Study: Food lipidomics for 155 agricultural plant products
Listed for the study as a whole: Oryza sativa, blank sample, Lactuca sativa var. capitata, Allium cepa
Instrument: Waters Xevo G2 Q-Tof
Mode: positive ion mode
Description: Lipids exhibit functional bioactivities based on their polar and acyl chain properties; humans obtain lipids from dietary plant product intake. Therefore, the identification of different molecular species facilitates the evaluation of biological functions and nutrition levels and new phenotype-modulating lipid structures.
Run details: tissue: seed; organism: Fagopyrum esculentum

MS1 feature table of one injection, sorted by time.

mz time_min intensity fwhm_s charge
237.170 5.71 8.3e2 13 -
694.599 5.71 8.1e2 10 -
667.603 5.74 1.4e3 17 -
188.957 5.74 1.3e3 15 -
710.609 5.74 7.9e2 14 -
754.652 5.78 1.6e3 12 -
137.098 5.78 1.1e3 9 -
714.505 5.78 7.3e2 9 -
205.081 5.78 6.6e2 13 -
449.327 5.78 5.9e2 9 -
111.080 5.81 6.3e2 28 -
225.148 5.81 6.0e2 25 -
718.538 5.81 5.9e2 13 -
157.085 5.84 9.6e2 24 -
171.100 5.84 6.2e2 18 -
791.661 5.85 1.2e3 7 -
185.083 5.85 6.9e2 3 -
678.600 5.87 1.6e3 6 -
444.407 5.87 8.7e2 42 -
784.596 5.87 6.9e2 10 -
205.087 5.87 6.7e2 16 -
929.751 5.87 6.7e2 8 -
860.653 5.87 6.5e2 7 -
167.111 5.87 6.3e2 7 -
720.583 5.89 1.3e3 7 -
692.620 5.89 1.1e3 7 -
859.638 5.89 1.1e3 6 1
735.622 5.89 9.8e2 9 -
201.114 5.89 9.0e2 20 -
780.676 5.89 9.0e2 7 -
688.642 5.89 8.9e2 5 -
309.220 5.89 8.3e2 7 -
288.178 5.89 7.4e2 7 -
734.630 5.89 6.9e2 7 -
924.779 5.89 6.6e2 8 -
193.145 5.89 6.5e2 12 -
253.141 5.89 6.1e2 18 -
785.580 5.89 6.1e2 6 -
139.080 5.89 5.9e2 8 -
978.760 5.90 1.7e3 6 1
979.745 5.90 1.4e3 4 -
647.561 5.90 1.4e3 5 -
720.607 5.90 1.2e3 5 1
693.622 5.90 9.2e2 6 -
444.403 5.90 7.7e2 8 -
139.074 5.90 7.1e2 10 -
199.171 5.90 7.0e2 16 -
117.092 5.90 6.7e2 4 -
251.186 5.91 1.6e3 8 -
1001.745 5.91 7.1e2 6 -
626.576 5.93 1.1e3 3 -
213.116 5.93 9.2e2 4 -
1000.727 5.93 7.3e2 6 -
449.337 5.93 6.3e2 4 -
225.153 5.93 6.1e2 6 -
229.147 5.94 1.1e3 5 -
928.762 5.94 8.6e2 2 -
951.804 5.94 8.1e2 5 -
653.581 5.94 7.1e2 3 -
167.105 5.94 6.6e2 3 -
894.707 5.95 1.5e3 6 1
371.318 5.95 1.4e3 4 -
255.160 5.95 8.4e2 7 -
955.742 5.96 9.1e2 6 -
399.342 5.96 9.0e2 15 -
338.340 5.96 7.9e2 9 -
239.126 5.96 6.8e2 8 -
241.140 5.97 1.6e3 3 -
111.084 5.97 1.1e3 3 -
193.142 5.97 1.1e3 6 -
955.756 5.97 7.3e2 4 -
274.169 5.97 7.0e2 2 -
185.118 5.97 6.3e2 22 -
1042.726 5.97 5.9e2 2 -
155.106 5.97 1.0e3 13 -
257.134 5.97 6.8e2 2 -
229.142 5.98 9.3e2 6 -
950.811 5.99 1.2e3 2 -
260.147 5.99 8.8e2 2 -
738.565 5.99 1.6e3 4 -
652.575 5.99 1.2e3 3 -
718.542 5.99 9.3e2 3 1
139.049 5.99 6.5e2 8 -
951.795 5.99 6.5e2 2 -
101.059 5.99 6.5e2 3 -
784.591 5.99 6.3e2 3 -
217.108 5.99 6.2e2 3 -
721.471 5.99 6.1e2 5 -
903.573 6.00 1.1e3 2 -
269.249 6.00 8.6e2 2 -
225.112 6.00 8.9e2 2 -
889.581 6.00 8.7e2 2 -
371.314 6.00 8.7e2 6 -
262.163 6.00 8.7e2 6 -
213.114 6.00 8.6e2 2 -
244.152 6.00 7.3e2 1 -
905.770 6.00 6.7e2 2 -
185.116 6.00 6.1e2 4 -
241.104 6.00 6.0e2 3 -
171.148 6.01 1.3e3 32 -
197.114 6.01 1.1e3 2 -
802.625 6.01 8.5e2 2 -
659.523 6.01 6.8e2 1 -
237.179 6.01 6.2e2 3 -
652.593 6.01 1.4e3 2 1
904.576 6.01 9.9e2 5 -
213.151 6.01 6.5e2 2 -
903.561 6.01 1.3e3 3 -
102.089 6.01 7.5e2 2 -
269.133 6.01 5.9e2 2 -
847.645 6.02 1.5e3 2 -
167.106 6.02 6.6e2 2 -
127.072 6.02 6.5e2 2 -
903.757 6.02 6.5e2 11 -
904.750 6.02 9.0e2 5 -
399.349 6.02 8.9e2 5 -
229.144 6.02 8.4e2 13 -
199.137 6.02 7.5e2 2 -
197.119 6.02 6.7e2 14 -
141.093 6.02 6.4e2 17 -
1026.784 6.03 1.4e3 4 -
904.554 6.03 1.0e3 2 -
195.122 6.03 1.0e3 4 -
902.727 6.03 1.0e3 3 -
828.651 6.03 9.9e2 15 -
665.592 6.03 8.0e2 2 -
696.595 6.03 7.1e2 2 -
267.149 6.03 6.3e2 8 -
714.504 6.04 1.4e3 14 -
157.087 6.04 1.0e3 34 -
384.353 6.04 6.2e2 3 -
167.108 6.04 1.1e3 1 -
413.271 6.04 7.8e2 5 -
740.649 6.04 6.6e2 3 -
171.105 6.04 6.2e2 14 -
227.127 6.05 1.7e3 4 -
829.652 6.05 9.2e2 2 -
209.118 6.05 7.5e2 8 -
201.112 6.05 7.3e2 13 -
784.573 6.05 7.2e2 3 -
244.153 6.05 6.6e2 11 -
714.515 6.05 6.2e2 8 -
656.583 6.05 1.4e3 3 -
251.182 6.05 1.3e3 5 -
902.748 6.05 1.0e3 8 -
267.156 6.05 9.7e2 11 -
615.585 6.05 8.5e2 10 -
428.389 6.05 7.1e2 3 -
706.630 6.07 1.7e3 5 -
288.185 6.07 6.9e2 14 -
260.152 6.07 6.5e2 4 -
615.574 6.08 1.7e3 5 -
830.694 6.08 1.7e3 7 -
399.344 6.08 1.1e3 6 -
449.336 6.08 8.7e2 6 1
171.153 6.08 8.1e2 8 -
193.146 6.08 7.9e2 9 -
213.150 6.08 6.7e2 12 -
661.526 6.10 1.2e3 8 1
758.226 6.10 1.2e3 4 -
718.519 6.10 1.1e3 11 -
928.756 6.10 1.0e3 12 1
759.227 6.10 9.6e2 6 -
661.507 6.10 9.5e2 4 -
767.682 6.10 6.9e2 5 -
685.538 6.12 1.5e3 5 1
707.632 6.12 9.3e2 6 -
760.226 6.12 7.6e2 6 -
870.698 6.14 1.8e3 10 -
211.132 6.14 1.2e3 14 -
280.165 6.14 1.2e3 10 -
399.349 6.14 8.4e2 9 -
930.798 6.14 8.2e2 7 -
169.122 6.14 6.1e2 9 -
907.753 6.14 6.1e2 10 -
905.750 6.16 1.7e3 9 -
933.782 6.16 1.1e3 5 -
623.563 6.16 9.6e2 8 -
829.648 6.16 9.0e2 9 -
255.162 6.16 6.4e2 15 -
1002.757 6.19 1.5e3 6 -
793.679 6.19 1.5e3 8 -
877.636 6.19 1.5e3 6 -
151.100 6.19 1.1e3 11 -
999.831 6.19 1.0e3 4 -
1072.796 6.21 1.4e3 5 -
420.319 6.21 1.2e3 13 -
738.645 6.21 8.4e2 11 -
244.158 6.21 6.7e2 9 -
427.379 6.22 1.8e3 14 1
649.575 6.22 1.5e3 4 -
931.777 6.22 1.4e3 6 1
171.151 6.22 8.8e2 10 -
211.136 6.24 8.3e2 11 -
706.596 6.24 5.9e2 3 -
694.636 6.25 1.5e3 8 1
227.130 6.25 1.3e3 5 -
823.651 6.25 6.6e2 2 -
169.081 6.26 8.2e2 5 -
1073.791 6.26 7.0e2 5 -
185.119 6.26 6.7e2 5 -
633.568 6.27 1.1e3 4 -
736.638 6.27 1.1e3 7 -
698.256 6.27 7.9e2 4 -
1008.776 6.27 7.7e2 9 -
237.176 6.27 6.2e2 7 -
155.107 6.28 1.2e3 5 -
151.098 6.28 9.1e2 12 -
171.144 6.28 7.0e2 11 -
718.533 6.28 1.4e3 6 -
183.101 6.28 1.1e3 8 -
123.081 6.28 1.1e3 29 -
436.341 6.28 9.6e2 3 -
669.631 6.28 7.2e2 5 -
260.153 6.28 6.5e2 12 -
449.346 6.30 9.1e2 6 -
413.259 6.30 6.9e2 3 -
188.955 6.31 1.2e3 8 -
741.600 6.31 6.6e2 7 -
517.302 6.31 5.8e2 11 -
1029.787 6.33 1.4e3 11 -
103.113 6.33 1.2e3 14 -
211.132 6.33 9.2e2 3 -
197.118 6.33 7.5e2 11 -
690.636 6.33 6.6e2 7 -
910.738 6.34 9.7e2 4 -
114.091 6.34 7.3e2 7 -
718.554 6.34 7.3e2 5 -
399.356 6.34 6.0e2 6 -
227.126 6.36 1.5e3 7 -
444.412 6.36 1.0e3 4 -
693.607 6.37 1.3e3 7 1
693.638 6.37 9.0e2 7 -
293.173 6.37 8.8e2 6 -
717.522 6.37 6.7e2 10 -
904.757 6.39 1.2e3 10 1
930.773 6.39 1.0e3 7 -
786.604 6.39 8.4e2 3 -
846.730 6.39 7.7e2 5 -
880.741 6.39 7.2e2 7 -
211.135 6.40 1.4e3 42 -
648.627 6.40 1.2e3 6 -
167.106 6.40 6.0e2 8 -
544.506 6.40 6.0e2 6 -
129.108 6.40 6.0e2 5 -
853.622 6.42 1.2e3 5 1
732.641 6.42 1.2e3 6 1
181.121 6.42 6.6e2 6 -
444.399 6.42 6.1e2 3 -
227.130 6.44 1.9e3 13 -
1054.764 6.44 7.2e2 4 -
912.755 6.44 6.3e2 11 -
201.112 6.45 8.9e2 10 -
907.791 6.45 8.7e2 8 -
213.117 6.45 7.3e2 3 -
687.618 6.45 7.2e2 6 -
1048.798 6.46 1.7e3 6 1
714.506 6.46 1.0e3 22 1
911.735 6.46 9.1e2 9 -
371.320 6.46 6.6e2 3 -
185.119 6.46 6.5e2 15 -
209.121 6.46 6.4e2 9 -
182.189 6.46 7.7e2 7 -
740.656 6.46 7.6e2 8 -
873.722 6.46 6.3e2 2 -
870.709 6.46 6.0e2 2 -
399.345 6.47 1.0e3 12 -
714.517 6.47 8.2e2 6 -
205.084 6.47 6.1e2 3 -
906.762 6.48 1.9e3 7 1
1004.757 6.48 1.1e3 6 -
255.158 6.48 9.2e2 8 -
931.765 6.48 8.9e2 3 -
873.602 6.48 7.6e2 4 -
114.091 6.48 6.1e2 7 -
139.077 6.48 6.1e2 6 -
111.082 6.48 6.0e2 5 -
420.312 6.49 1.1e3 5 -
260.153 6.49 7.8e2 8 -
1005.773 6.49 7.2e2 8 -
714.632 6.49 6.7e2 4 -
262.164 6.49 6.4e2 2 -
1074.816 6.50 1.5e3 4 1
983.782 6.50 1.5e3 3 -
873.578 6.51 1.3e3 4 -
114.095 6.51 7.2e2 8 -
267.159 6.51 7.1e2 2 -
211.130 6.52 1.4e3 7 -
830.662 6.52 9.8e2 5 1
902.753 6.52 8.0e2 4 -
912.768 6.52 6.9e2 5 -
624.630 6.53 1.3e3 5 1
195.122 6.53 6.8e2 5 -
693.617 6.54 1.4e3 3 -
933.799 6.54 1.1e3 5 -
229.144 6.54 9.8e2 14 -
682.604 6.55 8.5e2 6 -
293.173 6.55 8.0e2 3 -
638.589 6.55 6.1e2 5 -
902.731 6.56 1.2e3 12 -
744.599 6.56 1.2e3 5 -
115.074 6.56 7.8e2 3 -
201.108 6.56 6.8e2 4 -
1008.794 6.57 1.1e3 4 1
643.604 6.57 1.0e3 7 -
201.117 6.57 9.3e2 2 -
288.181 6.57 6.9e2 7 -
1009.775 6.57 6.4e2 5 -
517.296 6.57 6.0e2 6 -
260.149 6.57 1.1e3 2 -
712.681 6.58 1.5e3 4 -
1031.795 6.58 7.5e2 4 -
245.140 6.58 7.3e2 2 -
130.159 6.58 6.9e2 6 -
113.062 6.58 6.1e2 2 -
183.102 6.58 1.5e3 14 -
413.265 6.58 7.3e2 4 -
205.086 6.58 5.9e2 2 -
718.544 6.59 9.0e2 11 1
607.565 6.59 6.9e2 3 -
683.668 6.59 6.7e2 2 -
680.617 6.59 1.0e3 7 -
103.112 6.59 9.2e2 11 -
371.317 6.59 7.9e2 8 -
139.047 6.59 6.0e2 2 -
171.152 6.60 9.2e2 4 -
169.124 6.60 8.1e2 4 -
722.643 6.60 8.0e2 4 -
260.154 6.60 7.0e2 2 -
745.589 6.60 6.8e2 3 -
1030.795 6.60 1.2e3 8 -
399.353 6.60 1.0e3 2 -
891.701 6.60 9.0e2 2 -
151.097 6.60 8.5e2 8 -
694.644 6.61 1.4e3 1 1
185.114 6.61 8.6e2 2 -
680.646 6.61 8.1e2 2 -
167.108 6.61 7.6e2 9 -
155.108 6.61 7.0e2 5 -
840.734 6.61 6.8e2 2 -
195.123 6.61 6.5e2 2 -
225.110 6.61 6.4e2 7 -
933.795 6.61 9.7e2 6 -
834.252 6.61 8.1e2 2 -
718.528 6.61 7.6e2 2 -
933.702 6.61 6.2e2 4 -
251.186 6.62 1.8e3 18 -
171.149 6.62 8.9e2 2 -
851.720 6.62 6.8e2 3 -
918.725 6.62 7.4e2 2 -
884.730 6.62 7.3e2 3 -
690.546 6.62 6.0e2 5 -
832.242 6.63 1.2e3 4 -
674.564 6.63 7.2e2 2 -
834.237 6.63 1.3e3 2 1
123.083 6.63 8.0e2 5 -
157.088 6.63 7.5e2 3 -
1031.807 6.63 6.8e2 4 -
953.797 6.63 6.7e2 4 -
384.343 6.63 6.4e2 6 -
664.618 6.63 6.1e2 1 -
449.336 6.64 1.1e3 8 -
908.696 6.64 1.0e3 2 -
915.767 6.64 7.6e2 2 -
692.524 6.64 7.3e2 1 -
519.292 6.64 7.1e2 6 -
223.134 6.64 6.2e2 18 -
694.691 6.64 1.4e3 2 -
930.763 6.64 1.4e3 1 -
674.586 6.64 9.9e2 4 -
724.658 6.64 9.4e2 1 -
908.747 6.64 9.4e2 5 -
193.121 6.64 7.3e2 3 -
171.103 6.64 7.0e2 3 -
197.116 6.64 6.9e2 5 -
187.098 6.64 6.8e2 2 -
871.585 6.64 6.4e2 3 -
179.109 6.64 5.8e2 5 -
151.102 6.65 8.4e2 3 -
929.785 6.65 7.3e2 4 -
269.243 6.65 6.3e2 3 -
253.139 6.65 1.0e3 3 -
891.709 6.65 9.8e2 7 1
858.708 6.65 8.4e2 4 -
201.115 6.65 8.4e2 5 -
647.468 6.65 7.2e2 2 -
877.727 6.65 6.5e2 4 -
280.158 6.66 1.3e3 2 -
213.113 6.66 7.1e2 5 -
255.164 6.66 6.2e2 3 -
674.574 6.67 1.4e3 4 -
918.736 6.67 9.8e2 6 -
139.046 6.67 7.0e2 9 -
914.800 6.67 6.3e2 4 -
239.129 6.68 9.8e2 3 -
155.110 6.68 8.4e2 6 -
909.716 6.68 7.3e2 5 -
682.631 6.68 6.0e2 4 -
633.579 6.69 1.9e3 3 1
932.769 6.69 7.8e2 10 -
